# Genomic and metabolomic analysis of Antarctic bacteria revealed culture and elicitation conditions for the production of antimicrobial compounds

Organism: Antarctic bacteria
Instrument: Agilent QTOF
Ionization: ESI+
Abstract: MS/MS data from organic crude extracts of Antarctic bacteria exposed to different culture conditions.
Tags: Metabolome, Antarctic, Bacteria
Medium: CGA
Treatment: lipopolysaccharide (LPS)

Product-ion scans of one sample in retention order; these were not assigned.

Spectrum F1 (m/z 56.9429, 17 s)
53.964|100,
56.940|63

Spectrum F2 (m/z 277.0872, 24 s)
62.970|100,
71.009|15,
71.951|49,
72.985|55,
79.936|29,
99.002|13,
108.992|50,
147.067|82,
151.834|4

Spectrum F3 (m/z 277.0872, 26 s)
56.940|31,
73.021|37,
82.983|24,
83.006|6,
109.905|9,
131.906|17,
142.059|42,
164.052|13,
168.901|12,
184.074|4,
212.144|100,
212.194|11

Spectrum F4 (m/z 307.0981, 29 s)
56.941|43,
59.929|61,
69.030|46,
70.957|100,
77.037|57,
87.001|56,
103.051|63,
112.963|51,
117.052|72,
127.049|42,
132.081|55,
140.060|42,
145.077|41,
156.082|40

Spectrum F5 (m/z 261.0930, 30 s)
54.048|30,
54.984|18,
55.934|90,
56.965|100,
72.936|59,
82.979|40,
87.002|21,
90.043|23,
132.082|27,
132.900|53,
144.084|25,
156.045|26,
158.093|56,
166.061|33

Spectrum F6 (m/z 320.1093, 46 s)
69.034|43,
77.040|70,
91.052|94,
114.027|40,
116.046|45,
118.065|45,
127.052|46,
130.067|91,
133.871|74,
148.030|53,
148.075|73,
154.070|60,
166.060|48,
188.061|100

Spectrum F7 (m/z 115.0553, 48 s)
55.935|100,
56.053|14,
56.932|12,
56.963|10,
58.064|88,
58.086|3,
62.013|21,
63.025|18,
71.924|38,
75.010|17,
89.038|6

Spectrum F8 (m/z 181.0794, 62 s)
51.016|100,
52.025|26,
53.030|9,
55.012|13,
62.009|17,
63.016|22,
65.031|30,
72.929|10,
74.006|20,
75.014|18,
76.022|13,
77.030|47,
78.037|23,
87.012|14

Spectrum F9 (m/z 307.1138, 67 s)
51.016|100,
75.018|12,
81.036|22,
91.045|4,
115.039|55,
117.044|20,
128.047|21,
132.026|17,
169.054|38,
183.052|13,
189.032|5,
200.049|4,
242.763|12,
245.095|5

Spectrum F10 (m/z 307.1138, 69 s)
56.936|24,
69.951|35,
74.920|39,
77.028|100,
89.028|24,
91.046|38,
93.050|39,
127.039|27,
130.055|24,
144.023|26,
145.055|43,
154.047|49,
218.060|38,
233.072|26

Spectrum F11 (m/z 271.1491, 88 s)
55.034|12,
57.009|12,
73.986|11,
77.007|100,
94.015|13,
116.017|11,
128.014|29,
130.010|11,
168.012|12,
180.004|10,
189.985|17,
213.973|14,
241.982|12,
254.978|10

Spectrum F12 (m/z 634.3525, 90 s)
124.995|36,
140.065|42,
164.044|23,
317.109|21,
400.096|22,
448.265|32,
449.260|25,
461.259|28,
485.290|21,
490.295|23,
545.284|30,
560.316|41,
561.310|21,
634.349|100
